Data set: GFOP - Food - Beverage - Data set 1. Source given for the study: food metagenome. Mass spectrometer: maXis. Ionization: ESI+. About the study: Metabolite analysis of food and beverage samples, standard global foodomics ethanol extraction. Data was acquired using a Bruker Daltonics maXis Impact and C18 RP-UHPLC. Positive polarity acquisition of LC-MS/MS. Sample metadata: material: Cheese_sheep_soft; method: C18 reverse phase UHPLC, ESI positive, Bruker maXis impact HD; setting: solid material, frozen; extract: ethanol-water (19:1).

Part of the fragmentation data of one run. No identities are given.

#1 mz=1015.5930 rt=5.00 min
183.1506 : 465, 197.1314 : 460, 339.2063 : 1000, 410.2440 : 720,
613.3427 : 440, 624.3434 : 684, 771.4121 : 526, 801.4976 : 662,
884.4989 : 443, 1015.5942 : 518

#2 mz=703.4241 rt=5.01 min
86.0976 : 605, 136.0768 : 894, 183.1519 : 289, 199.1826 : 699,
227.1780 : 814, 231.1724 : 1000, 258.1110 : 285, 292.1326 : 741,
421.1765 : 470, 647.3480 : 652

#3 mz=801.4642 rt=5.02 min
169.1352 : 812, 183.1507 : 332, 197.1308 : 231, 211.1458 : 255,
338.1385 : 721, 342.2422 : 614, 409.2123 : 659, 437.2087 : 1000,
438.2117 : 231, 550.2928 : 301

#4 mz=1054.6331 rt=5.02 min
136.0769 : 141, 227.1776 : 172, 292.1323 : 229, 421.1766 : 226,
441.3125 : 200, 518.3038 : 160, 647.3476 : 445, 648.3495 : 163,
956.5555 : 123, 1054.6320 : 1000

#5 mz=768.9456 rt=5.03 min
199.1095 : 285, 217.1359 : 159, 227.1051 : 1000, 265.1571 : 281,
326.1743 : 548, 448.7952 : 230, 491.2552 : 685, 492.2599 : 169,
635.3774 : 233, 728.4913 : 259

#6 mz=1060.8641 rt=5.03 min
136.0766 : 845, 169.1349 : 1000, 197.1301 : 968, 231.1728 : 656,
310.2160 : 745, 441.3124 : 724, 730.9609 : 816, 731.4642 : 768,
735.4053 : 602, 927.1846 : 634

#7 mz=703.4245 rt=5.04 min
86.0978 : 578, 136.0773 : 904, 181.0988 : 299, 199.1826 : 755,
227.1780 : 804, 231.1726 : 1000, 258.1107 : 306, 292.1324 : 806,
421.1773 : 526, 647.3473 : 564

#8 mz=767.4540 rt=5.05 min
199.1096 : 304, 227.1052 : 1000, 228.1083 : 129, 265.1576 : 247,
326.1754 : 496, 448.7953 : 197, 491.2552 : 604, 492.2578 : 183,
635.3793 : 137, 728.4902 : 230

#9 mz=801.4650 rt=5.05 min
169.1353 : 834, 183.1518 : 446, 197.1309 : 251, 211.1474 : 317,
338.1384 : 638, 342.2422 : 570, 409.2132 : 668, 437.2075 : 1000,
438.2107 : 196, 550.2925 : 288

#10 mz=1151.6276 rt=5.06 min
326.1743 : 249, 346.2166 : 267, 417.2559 : 276, 491.2555 : 848,
492.2606 : 203, 661.3788 : 354, 735.3799 : 1000, 736.3848 : 410,
806.4191 : 260, 1151.6276 : 781

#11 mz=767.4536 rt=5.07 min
166.0884 : 117, 199.1098 : 318, 227.1052 : 1000, 245.1315 : 122,
265.1578 : 199, 326.1741 : 388, 448.7943 : 153, 491.2564 : 476,
492.2584 : 135, 728.4905 : 212

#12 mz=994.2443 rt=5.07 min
136.0773 : 605, 169.1345 : 568, 183.1515 : 734, 197.1311 : 507,
211.1473 : 538, 231.1726 : 1000, 323.1752 : 459, 441.3121 : 514,
760.4086 : 485, 864.4624 : 456

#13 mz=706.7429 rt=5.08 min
86.0973 : 599, 136.0772 : 1000, 169.1355 : 300, 181.1005 : 378,
199.1830 : 786, 227.1784 : 801, 231.1727 : 826, 292.1325 : 731,
421.1787 : 518, 647.3479 : 328

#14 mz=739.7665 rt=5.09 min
86.0977 : 248, 182.0473 : 210, 183.1516 : 239, 185.1664 : 1000,
213.1624 : 425, 228.1363 : 183, 244.0953 : 279, 358.1402 : 182,
609.3811 : 171, 662.4078 : 192

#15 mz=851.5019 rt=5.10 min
169.1355 : 592, 183.1512 : 243, 211.1464 : 239, 231.1728 : 495,
338.1383 : 601, 409.2131 : 637, 437.2078 : 1000, 438.2112 : 231,
441.3123 : 400, 550.2928 : 397

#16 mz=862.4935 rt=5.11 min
169.1349 : 153, 211.1470 : 76, 231.1727 : 173, 338.1376 : 140,
409.2129 : 159, 437.2082 : 309, 438.2108 : 78, 441.3125 : 129,
550.2934 : 125, 862.4913 : 1000

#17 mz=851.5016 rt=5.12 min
169.1354 : 542, 183.1514 : 242, 211.1465 : 262, 231.1729 : 502,
338.1389 : 573, 409.2130 : 574, 437.2085 : 1000, 438.2121 : 226,
441.3126 : 406, 550.2942 : 376

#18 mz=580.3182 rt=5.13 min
70.0667 : 334, 86.0973 : 496, 120.0817 : 712, 167.0827 : 292,
169.1357 : 1000, 195.0778 : 279, 231.1715 : 337, 338.1354 : 358,
424.2170 : 485, 500.2963 : 415

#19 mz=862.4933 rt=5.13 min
169.1357 : 170, 183.1517 : 71, 231.1731 : 187, 338.1392 : 155,
409.2122 : 158, 437.2081 : 315, 438.2126 : 72, 441.3136 : 150,
550.2939 : 126, 862.4926 : 1000

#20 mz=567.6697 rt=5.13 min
86.0978 : 259, 118.0884 : 129, 169.1352 : 1000, 183.1501 : 208,
197.1288 : 165, 231.1748 : 208, 338.1382 : 375, 409.2127 : 243,
437.2048 : 265, 510.8061 : 161

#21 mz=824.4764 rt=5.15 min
120.0826 : 182, 199.1092 : 336, 227.1051 : 1000, 245.1221 : 282,
265.1574 : 184, 326.1747 : 557, 471.2295 : 210, 491.2571 : 665,
492.2599 : 234, 735.3817 : 236

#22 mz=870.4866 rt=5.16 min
136.0778 : 193, 143.1202 : 144, 169.1364 : 141, 171.1174 : 150,
183.1525 : 133, 231.1728 : 210, 413.7161 : 130, 527.2734 : 157,
862.9809 : 125, 870.4767 : 1000

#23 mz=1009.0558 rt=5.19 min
197.1308 : 489, 217.1361 : 353, 244.1674 : 708, 245.1322 : 342,
296.1999 : 388, 340.1652 : 356, 613.3396 : 431, 734.9056 : 1000,
735.4047 : 815, 735.9109 : 433

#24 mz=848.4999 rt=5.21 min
86.0983 : 353, 120.0820 : 1000, 201.1245 : 143, 226.1196 : 150,
233.1670 : 291, 245.1884 : 354, 261.1621 : 140, 354.2186 : 148,
786.9833 : 156, 787.4850 : 170

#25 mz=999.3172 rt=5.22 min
120.0821 : 566, 136.0769 : 604, 183.1507 : 882, 227.1062 : 548,
326.1749 : 551, 491.2554 : 1000, 613.3395 : 568, 734.9057 : 827,
735.3920 : 664, 864.7939 : 628

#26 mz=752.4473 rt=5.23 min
86.0977 : 345, 120.0822 : 294, 136.0771 : 218, 231.1728 : 683,
233.1673 : 644, 261.1625 : 1000, 292.1319 : 235, 374.2484 : 499,
421.1770 : 198, 711.4018 : 205

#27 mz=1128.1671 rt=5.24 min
233.1674 : 115, 261.1621 : 320, 374.2480 : 313, 421.1769 : 111,
441.3126 : 204, 537.3130 : 94, 665.3728 : 138, 794.4174 : 371,
795.4208 : 156, 1128.1678 : 1000

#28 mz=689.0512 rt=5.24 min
136.0767 : 270, 187.1093 : 1000, 188.1123 : 149, 401.2904 : 158,
469.7458 : 159, 470.2451 : 136, 514.3780 : 136, 617.3474 : 129,
617.6820 : 141, 642.4348 : 215

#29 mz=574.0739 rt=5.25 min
84.0456 : 177, 86.0981 : 314, 120.0816 : 1000, 136.0773 : 630,
169.1353 : 228, 181.0996 : 140, 233.1667 : 654, 249.1624 : 195,
261.1624 : 583, 374.2501 : 177

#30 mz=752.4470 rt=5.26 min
86.0979 : 325, 120.0817 : 319, 136.0767 : 208, 183.1514 : 180,
231.1727 : 661, 233.1672 : 662, 261.1621 : 1000, 292.1317 : 260,
374.2482 : 442, 421.1767 : 179
